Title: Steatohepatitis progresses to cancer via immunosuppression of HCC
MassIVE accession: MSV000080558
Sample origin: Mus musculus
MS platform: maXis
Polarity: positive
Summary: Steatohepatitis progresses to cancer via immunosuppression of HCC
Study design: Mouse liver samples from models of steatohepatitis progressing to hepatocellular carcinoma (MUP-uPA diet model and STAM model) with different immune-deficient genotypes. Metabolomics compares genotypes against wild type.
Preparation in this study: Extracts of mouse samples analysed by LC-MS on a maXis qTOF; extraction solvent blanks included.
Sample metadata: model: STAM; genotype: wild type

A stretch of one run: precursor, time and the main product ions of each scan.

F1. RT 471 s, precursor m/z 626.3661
<mz>97.0283 155.0109 159.1167 162.1121 171.0055 188.0919 211.0323 220.0399 243.0244 277.2132 286.0694 292.3006 293.3076 308.2230 345.1429 367.2380 390.2704 405.2694 534.3187 542.3257 543.3348 567.2188 572.3426 590.3427 623.4006 623.4772 624.3002 626.3694</mz>
<I>0.07 0.21 0.08 0.13 0.13 0.18 0.11 0.13 0.08 0.09 0.72 0.45 0.12 0.08 0.08 0.07 0.09 0.07 0.27 0.13 0.13 0.08 0.08 0.12 0.19 0.09 0.12 1.00</I>

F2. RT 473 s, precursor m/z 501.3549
<mz>84.0822 126.0223 147.0734 194.2084 233.7885 313.2824 336.2941 337.2737 396.2839 438.3117 441.2229 443.2533 449.2657 454.7390 459.2444 463.2643 464.2745 476.2041 477.7819 481.3573 482.2889 483.3194 484.3004 498.3449 498.3823 499.3023 499.3754 501.3548</mz>
<I>0.03 0.04 0.03 0.02 0.03 0.06 0.02 0.03 0.02 0.02 0.02 0.02 0.04 0.02 0.04 0.02 0.02 0.02 0.02 0.02 0.02 0.04 0.02 0.02 0.04 0.05 0.13 1.00</I>

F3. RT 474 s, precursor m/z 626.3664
<mz>155.0103 162.1129 163.1220 165.0887 184.0332 194.1502 206.1022 243.0273 249.1061 286.0697 293.3075 307.2645 310.3087 427.3448 464.7794 467.2162 470.2932 534.3146 542.3195 543.3303 551.3489 608.3623 609.3549 623.2997 624.3078 624.3501 624.4385 626.3657</mz>
<I>0.25 0.26 0.10 0.13 0.18 0.11 0.11 0.10 0.12 0.45 0.10 0.16 0.12 0.13 0.12 0.13 0.14 0.10 0.11 0.22 0.11 0.30 0.17 0.39 0.11 0.15 0.30 1.00</I>

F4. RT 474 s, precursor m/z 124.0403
<mz>77.0429 78.0344 84.0466 90.9488 124.0413</mz>
<I>0.07 0.07 0.08 0.09 1.00</I>

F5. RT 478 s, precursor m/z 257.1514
<mz>81.0716 97.1049 159.0878 184.9852 201.1185 205.0986 205.1624 211.0198 215.1381 229.1495 239.2414 254.1553 255.2113 257.1490</mz>
<I>0.12 0.11 0.11 0.07 0.19 0.10 0.13 0.11 0.14 0.08 0.05 0.13 0.09 1.00</I>

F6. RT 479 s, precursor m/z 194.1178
<mz>93.0694 98.9732 135.0437 148.9855 150.9283 168.9429 171.9550 194.1160</mz>
<I>0.12 0.09 0.16 0.10 0.08 0.09 0.09 1.00</I>

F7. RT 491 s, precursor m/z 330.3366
<mz>81.0720 95.0890 117.0529 119.0899 135.1206 163.1497 175.0731 187.1247 203.1929 205.0964 207.0650 220.0066 221.2048 225.7759 229.0827 277.2827 282.3183 288.9659 294.3188 296.2922 310.2642 310.3004 312.3260 313.2815 313.3271 314.2812 325.1724 330.3349</mz>
<I>0.03 0.05 0.03 0.04 0.03 0.03 0.02 0.03 0.03 0.02 0.04 0.03 0.03 0.04 0.03 0.03 0.12 0.04 0.09 0.04 0.02 0.05 0.27 0.13 0.05 0.05 0.03 1.00</I>

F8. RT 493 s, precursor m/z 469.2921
<mz>97.1054 98.9863 109.0960 111.1169 153.1657 155.0107 156.0157 157.0983 173.0223 181.1079 215.1125 229.0476 230.0486 297.2775 299.2994 308.3398 327.2657 353.2895 395.2059 395.2519 396.2482 412.3624 429.2865 441.9069 466.2599 467.2635 467.3084 469.2914</mz>
<I>0.11 0.35 0.05 0.05 0.04 1.00 0.07 0.06 0.51 0.05 0.04 0.79 0.05 0.12 0.04 0.08 0.04 0.04 0.04 0.31 0.05 0.04 0.05 0.04 0.05 0.04 0.09 0.89</I>

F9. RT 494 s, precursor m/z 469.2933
<mz>81.0748 83.0892 85.0319 98.9859 123.0478 125.1357 128.0706 141.1669 151.1115 155.0110 171.0597 173.0227 218.1645 221.2234 229.0163 229.0467 230.0479 257.1387 297.2780 303.2325 327.2846 395.2548 395.2929 449.3010 451.3474 466.2690 467.2714 469.2929</mz>
<I>0.03 0.04 0.04 0.19 0.03 0.03 0.04 0.03 0.03 1.00 0.03 0.30 0.03 0.03 0.04 0.44 0.03 0.04 0.03 0.03 0.04 0.12 0.03 0.03 0.03 0.05 0.06 0.61</I>

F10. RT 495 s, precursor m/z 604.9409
<mz>81.0708 125.0929 156.0479 175.1194 184.0431 201.0697 229.1575 235.1733 277.2135 315.1467 341.2863 359.2913 415.2510 416.2559 433.2578 434.2744 547.3876 557.4146 557.9172 566.4191 566.9306 601.3961 601.4464 602.3771 602.4108 602.4736 603.3582 603.4272</mz>
<I>0.13 0.14 0.18 0.12 0.15 0.11 0.15 0.12 0.14 0.19 0.12 1.00 0.48 0.24 0.40 0.20 0.14 0.35 0.23 0.20 0.13 0.13 0.11 0.23 0.17 0.20 0.18 0.51</I>

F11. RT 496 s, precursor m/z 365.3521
<mz>81.9484 86.0363 124.1139 126.0229 149.1104 151.0899 151.1256 152.1295 165.1399 166.1454 189.1638 233.1846 264.2610 305.2981 327.2272 329.2557 345.3285 346.3385 347.2643 347.2859 347.3418 348.2774 348.3486 349.2905 349.3472 363.2450 363.3312 365.3536</mz>
<I>0.02 0.02 0.01 0.02 0.03 0.02 0.25 0.02 0.03 0.01 0.02 0.02 0.02 0.02 0.02 0.02 0.03 0.02 0.02 0.03 0.58 0.02 0.07 0.02 0.04 0.05 0.05 1.00</I>

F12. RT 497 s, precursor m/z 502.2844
<mz>117.0899 135.0921 146.0538 202.0750 231.1404 265.2525 275.1696 326.9003 327.2913 339.2912 397.2439 415.2528 416.2506 433.2633 434.2607 435.2654 451.2737 452.2783 453.2691 466.2956 479.2684 480.2649 484.3217 499.3373 499.3802 500.3059 500.3380 500.3816</mz>
<I>0.04 0.05 0.04 0.05 0.04 0.06 0.05 0.06 0.33 0.23 0.24 0.24 0.06 0.57 0.09 0.04 1.00 0.28 0.08 0.04 0.70 0.12 0.04 0.23 0.27 0.11 0.19 0.16</I>

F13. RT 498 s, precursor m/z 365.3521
<mz>90.0575 93.0721 136.0979 151.1216 152.1262 154.0740 165.1392 188.1245 201.0924 207.1701 250.2338 264.2683 283.2432 298.1703 345.2437 345.3373 345.6995 346.3342 347.2196 347.2998 347.3400 347.3841 348.3445 356.1428 363.1846 363.2527 363.3352 365.3529</mz>
<I>0.03 0.02 0.04 0.57 0.04 0.02 0.03 0.02 0.03 0.03 0.03 0.13 0.02 0.03 0.03 0.05 0.03 0.03 0.04 0.03 0.71 0.03 0.15 0.02 0.03 0.09 0.19 1.00</I>

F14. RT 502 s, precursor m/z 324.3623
<mz>76.0283 89.0615 91.0531 95.0873 97.1026 119.0885 121.1036 150.0533 151.1138 155.0029 184.2071 186.2233 187.2195 199.1542 200.1281 210.9656 219.1361 237.1184 244.1372 246.9745 249.1310 265.2573 279.1515 279.2327 291.2229 292.2049 304.1594 324.3613</mz>
<I>0.03 0.03 0.03 0.04 0.03 0.02 0.04 0.02 0.05 0.03 0.08 0.06 0.02 0.03 0.03 0.04 0.04 0.02 0.02 0.03 0.03 0.02 0.04 0.03 0.02 0.03 0.03 1.00</I>

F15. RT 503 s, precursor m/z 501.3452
<mz>81.0726 98.9840 127.0402 155.0098 173.0229 201.0762 265.2488 282.2841 312.1751 327.2909 328.2875 339.2891 342.3048 415.2487 433.2672 451.2741 452.2767 461.2639 463.2913 479.2667 480.2911 483.3625 485.3256 498.2530 499.2116 499.3422 499.3817 501.3388</mz>
<I>0.10 0.10 0.11 0.06 0.07 0.08 0.09 0.08 0.16 1.00 0.17 0.10 0.07 0.17 0.32 0.31 0.21 0.13 0.07 0.16 0.09 0.08 0.07 0.07 0.06 0.33 0.44 0.98</I>

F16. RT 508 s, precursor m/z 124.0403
<mz>79.0419 80.0509 124.0394</mz>
<I>0.06 0.05 1.00</I>

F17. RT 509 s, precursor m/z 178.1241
<mz>86.9780 114.9510 119.0496 137.0754 178.1234</mz>
<I>0.06 0.04 0.25 0.04 1.00</I>

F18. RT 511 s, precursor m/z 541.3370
<mz>119.0839 166.0981 167.1132 189.1630 291.1928 313.2485 327.3172 341.3070 353.1927 380.1235 386.4709 397.4095 437.3170 449.3029 486.3896 487.2849 506.3611 523.3621 527.3994 538.1911 538.3110 538.3595 538.8647 539.2507 539.3369 539.3723 539.4320 541.3370</mz>
<I>0.02 0.03 0.02 0.03 0.03 0.02 0.02 0.03 0.03 0.02 0.02 0.02 0.03 0.02 0.03 0.05 0.03 0.03 0.02 0.02 0.02 0.02 0.04 0.05 0.03 0.03 0.07 1.00</I>

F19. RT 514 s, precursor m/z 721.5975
<mz>129.0922 135.1180 149.1338 157.1255 161.1352 175.1514 181.1590 201.1635 213.1871 221.1544 223.1697 229.1595 235.1680 243.2110 247.2412 265.2529 283.2633 284.2673 285.2714 301.2722 339.2760 385.3093 386.3122 387.3232 403.3224 404.3296</mz>
<I>0.04 0.03 0.03 0.02 0.03 0.03 0.02 0.04 0.02 0.02 0.04 0.02 0.02 0.04 0.07 0.10 0.65 0.13 0.03 0.03 0.02 1.00 0.24 0.02 0.12 0.03</I>

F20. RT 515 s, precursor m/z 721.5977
<mz>121.0988 129.0923 135.1183 149.1321 155.1102 157.1227 163.1469 167.1434 175.1108 189.1673 199.1709 201.1644 209.1869 215.1788 229.1947 247.2419 265.2545 266.2537 283.2619 284.2659 301.2742 303.2327 339.2686 385.3097 386.3138 387.3121 403.3210 404.3280</mz>
<I>0.04 0.05 0.04 0.06 0.03 0.03 0.06 0.04 0.04 0.03 0.03 0.05 0.03 0.05 0.03 0.04 0.11 0.05 0.70 0.11 0.05 0.03 0.07 1.00 0.26 0.05 0.20 0.05</I>

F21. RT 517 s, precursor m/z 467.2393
<mz>91.0573 125.0996 125.1380 135.1173 145.0987 149.0968 167.1069 189.1280 193.1581 209.1489 215.1390 233.1528 259.2372 283.1805 289.2054 306.2162 313.2512 411.3628 423.3752 424.1436 447.3562 449.3625 451.3013 464.3014 464.3407 465.3132 465.4107 467.2403</mz>
<I>0.04 0.07 0.03 0.05 0.05 0.07 0.08 0.04 0.04 0.04 0.03 0.05 0.04 0.07 0.03 0.04 0.03 0.06 0.04 0.03 0.04 0.06 0.05 0.03 0.05 0.09 0.03 1.00</I>

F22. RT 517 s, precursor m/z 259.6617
<mz>99.0470 112.9655 149.0116 149.1326 175.1074 187.1562 205.0429 221.1376 231.0314 239.1612 246.0765 247.1389 248.1119 252.1415 254.0166 255.7303 257.1611 258.1386</mz>
<I>0.70 0.59 0.78 0.51 0.65 0.86 0.43 0.97 0.70 0.43 0.73 0.41 0.38 1.00 0.51 0.38 0.81 0.89</I>

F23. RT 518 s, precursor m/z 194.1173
<mz>93.0736 130.9992 135.0413 135.1164 147.1142 148.9908 152.0818 153.0995 156.9745 181.1146 194.1161</mz>
<I>0.09 0.07 0.22 0.09 0.06 0.06 0.15 0.06 0.09 0.10 1.00</I>

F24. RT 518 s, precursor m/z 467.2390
<mz>95.0877 133.0898 149.0961 149.1294 161.1348 192.1651 207.1775 217.1906 232.1344 283.1755 294.3158 303.2332 303.2877 365.2751 407.2929 411.3233 425.3010 429.3372 446.3233 447.3090 447.3444 448.3506 449.3295 449.3604 450.3328 464.3361 465.3670 467.2395</mz>
<I>0.15 0.11 0.12 0.07 0.08 0.07 0.06 0.09 0.07 0.15 0.06 0.10 0.08 0.10 0.07 0.09 0.11 0.12 0.11 0.08 0.13 0.08 0.07 0.16 0.06 0.07 0.07 1.00</I>

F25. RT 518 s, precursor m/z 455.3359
<mz>115.0374 116.0401 131.0943 135.1189 153.0607 163.1512 223.1651 260.2087 261.1757 303.2326 352.2228 354.2417 363.2908 399.3042 401.3018 414.3447 419.2580 425.2716 435.3106 437.3319 444.2892 452.2814 452.3734 452.8116 453.2905 453.3730 453.7899 455.3347</mz>
<I>0.04 0.01 0.01 0.01 0.02 0.01 0.01 0.01 0.01 0.01 0.01 0.02 0.02 0.01 0.01 0.01 0.01 0.01 0.01 0.01 0.01 0.01 0.08 0.01 0.04 0.06 0.01 1.00</I>

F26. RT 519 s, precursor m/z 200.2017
<mz>83.0889 97.1009 111.1211 113.0983 129.0957 156.0515 163.1477 182.1883 195.9661 200.1994</mz>
<I>0.06 0.09 0.09 0.12 0.09 0.08 0.09 0.09 0.09 1.00</I>

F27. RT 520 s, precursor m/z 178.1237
<mz>91.0568 93.0714 119.0499 176.0358 178.1255</mz>
<I>0.08 0.05 0.30 0.11 1.00</I>

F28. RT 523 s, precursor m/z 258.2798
<mz>81.0673 83.0907 85.1042 119.0881 149.0145 166.0953 171.1211 189.0400 199.1430 201.0508 217.1153 224.8088 236.0789 236.1632 239.1653 240.0155 245.1551 254.2080 256.2650 258.2785</mz>
<I>0.14 0.12 0.19 0.11 0.09 0.10 0.16 0.18 0.25 0.10 0.11 0.14 0.06 0.11 0.11 0.13 0.11 0.07 0.07 1.00</I>

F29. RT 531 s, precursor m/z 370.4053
<mz>95.0854 105.0751 128.0617 130.9986 134.1035 149.0927 163.1482 171.1286 173.1358 175.1479 184.2050 186.1496 189.1631 199.0927 205.1965 230.2496 231.2545 237.9084 261.2218 291.2039 293.2040 297.1910 307.2565 312.3631 328.2074 331.1877 360.2212 370.4055</mz>
<I>0.02 0.03 0.03 0.03 0.02 0.02 0.02 0.04 0.03 0.03 0.02 0.02 0.03 0.03 0.03 0.04 0.02 0.03 0.03 0.02 0.02 0.03 0.03 0.06 0.03 0.05 0.04 1.00</I>

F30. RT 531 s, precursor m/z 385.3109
<mz>107.0865 109.1039 126.0229 129.0500 142.0771 149.1305 157.1016 159.1257 173.0700 175.1129 189.1234 193.1236 199.0675 199.1510 215.1716 219.1765 221.1615 266.2861 282.2493 320.2751 321.2507 341.2348 365.2254 367.2725 369.2852 370.2771 383.7988 385.3055</mz>
<I>0.08 0.07 0.08 0.07 0.06 0.11 0.07 0.08 0.06 0.10 0.07 0.07 0.07 0.07 0.08 0.06 0.07 0.08 0.07 0.06 0.06 0.08 0.07 0.10 0.12 0.13 0.07 1.00</I>
